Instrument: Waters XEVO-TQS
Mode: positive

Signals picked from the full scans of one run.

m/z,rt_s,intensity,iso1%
402.419,12,1.5e7,-
268.370,15,1.7e7,-
457.663,25,1.7e7,-
536.909,35,1.3e8,-
536.845,35,1.3e8,-
536.781,35,1.3e8,-
536.717,35,1.3e8,-
516.746,35,1.3e8,-
536.973,35,1.3e8,-
537.037,35,1.3e8,-
537.101,35,1.3e8,-
537.165,35,1.3e8,-
537.293,35,1.3e8,-
537.357,35,1.3e8,-
537.421,35,1.3e8,-
537.485,35,1.3e8,-
537.549,35,1.3e8,-
537.613,35,1.3e8,-
516.618,35,1.3e8,-
516.682,35,1.3e8,-
537.229,35,1.3e8,-
515.786,35,1.3e8,-
515.850,35,1.3e8,-
515.914,35,1.3e8,-
515.978,35,1.3e8,-
516.042,35,1.3e8,-
516.106,35,1.3e8,-
516.170,35,1.3e8,-
516.234,35,1.3e8,-
516.298,35,1.3e8,-
516.362,35,1.3e8,-
516.426,35,1.3e8,-
516.490,35,1.3e8,-
516.554,35,1.3e8,-
609.881,35,1.1e8,-
684.899,35,1.1e8,-
685.027,35,1.1e8,-
685.091,35,1.1e8,-
609.945,35,1.1e8,-
609.817,35,1.0e8,-
684.835,35,1.0e8,-
610.137,35,1.0e8,-
609.753,35,1.0e8,-
610.073,35,1.0e8,-
610.201,35,1.0e8,-
684.963,35,1.0e8,-
685.155,35,9.9e7,-
685.219,35,9.9e7,-
685.283,35,9.8e7,-
609.689,35,9.8e7,-
684.706,35,9.6e7,-
609.561,35,9.1e7,-
685.347,35,9.0e7,-
610.265,35,8.9e7,-
610.329,35,8.3e7,-
685.475,35,8.0e7,-
685.539,35,8.0e7,-
609.497,35,7.7e7,-
685.603,35,7.7e7,-
686.179,35,7.6e7,-
685.987,35,7.5e7,-
685.731,35,7.4e7,-
610.393,35,7.2e7,-
685.667,35,7.1e7,-
610.713,35,7.0e7,-
610.457,35,6.9e7,-
610.969,35,6.8e7,-
610.905,35,6.4e7,-
610.777,35,6.4e7,-
610.841,35,6.4e7,-
611.097,35,6.3e7,-
611.033,35,6.3e7,-
609.433,35,5.9e7,-
684.771,36,9.5e7,-
685.411,36,8.1e7,-
686.051,36,7.6e7,-
685.923,36,7.3e7,-
686.115,36,7.1e7,-
685.795,36,7.1e7,-
610.521,36,6.5e7,-
686.243,36,6.3e7,-
326.305,37,2.0e7,-
326.498,37,1.8e7,-
415.158,38,8.0e7,-
415.094,38,8.0e7,-
415.222,38,7.8e7,-
415.286,38,7.5e7,-
415.030,38,7.5e7,-
414.838,38,7.1e7,-
415.350,38,6.5e7,-
387.760,39,2.7e7,-
683.362,40,2.0e7,-
612.249,41,1.8e7,-
326.433,42,1.7e7,-
325.985,42,1.6e7,-
402.291,44,1.7e7,-
487.941,44,1.7e7,-
612.185,47,1.9e7,-
542.670,50,1.5e7,-
536.141,51,1.7e7,-
535.693,52,1.8e7,-
570.067,53,1.8e7,-
488.005,54,1.5e7,-
536.077,55,1.8e7,-
535.949,55,1.7e7,-
402.227,55,1.6e7,-
535.757,56,1.7e7,-
542.542,56,1.6e7,-
305.692,58,1.6e7,-
349.159,59,1.8e7,-
349.287,59,1.7e7,-
349.223,59,1.7e7,-
349.031,59,1.6e7,-
536.205,59,1.6e7,-
348.903,59,1.6e7,-
348.839,59,1.6e7,-
348.967,59,1.5e7,-
402.035,67,1.6e7,-
457.663,69,1.6e7,-
535.885,72,1.8e7,-
535.629,73,1.6e7,-
834.354,78,1.7e7,-
535.565,80,1.6e7,-
686.883,82,1.5e7,-
305.692,83,1.6e7,-
326.498,83,1.5e7,-
834.034,84,1.8e7,-
239.754,85,1.6e7,-
757.355,88,1.6e7,-
402.163,89,1.7e7,-
760.491,89,1.6e7,-
268.498,90,1.7e7,-
349.095,94,1.7e7,-
485.700,96,1.6e7,-
612.313,96,1.6e7,-
402.419,101,1.7e7,-
536.013,106,1.7e7,-
570.003,113,1.6e7,-
268.434,115,1.7e7,-
760.619,120,1.5e7,-
457.663,127,1.5e7,-
760.811,131,1.7e7,-
144.811,216,1.7e7,-
139.497,218,2.3e7,-
145.067,219,2.0e7,-
180.663,222,2.7e7,-
180.791,224,3.1e7,-
180.727,224,2.9e7,-
139.689,230,5.1e7,-
144.747,230,1.5e7,-
144.683,231,1.5e7,-
262.736,232,1.6e7,-
139.625,233,4.3e7,-
262.928,233,1.7e7,-
140.265,234,4.0e7,-
181.239,234,3.0e7,-
180.983,236,3.4e7,-
180.599,237,2.4e7,-
139.561,239,3.8e7,-
181.175,239,3.2e7,-
180.535,239,1.9e7,-
262.864,239,1.8e7,-
263.056,240,1.6e7,-
262.800,241,1.7e7,-
262.672,242,1.6e7,-
262.992,242,1.6e7,-
263.120,242,1.6e7,-
181.047,244,3.5e7,-
144.619,248,1.6e7,-
145.131,250,1.6e7,-
181.111,262,3.4e7,-
145.003,271,1.7e7,-
128.933,272,1.5e7,-
129.125,274,1.5e7,-
181.303,276,2.2e7,-
180.855,277,3.4e7,-
356.841,278,1.9e7,-
140.329,279,2.5e7,-
144.875,279,1.7e7,-
180.919,282,3.5e7,-
128.997,282,1.7e7,-
129.061,282,1.6e7,-
356.457,282,1.5e7,-
128.869,282,1.5e7,-
144.939,284,1.9e7,-
798.575,308,1.8e7,-
356.905,315,2.0e7,-
357.097,315,1.6e7,-
799.471,318,1.6e7,-
357.033,333,1.7e7,-
356.649,334,1.8e7,-
799.215,334,1.7e7,-
799.343,335,1.6e7,-
358.761,339,2.3e7,-
798.959,339,1.8e7,-
267.410,343,2.2e7,-
358.953,343,2.1e7,-
359.018,343,2.1e7,-
358.633,344,2.2e7,-
798.895,344,1.9e7,-
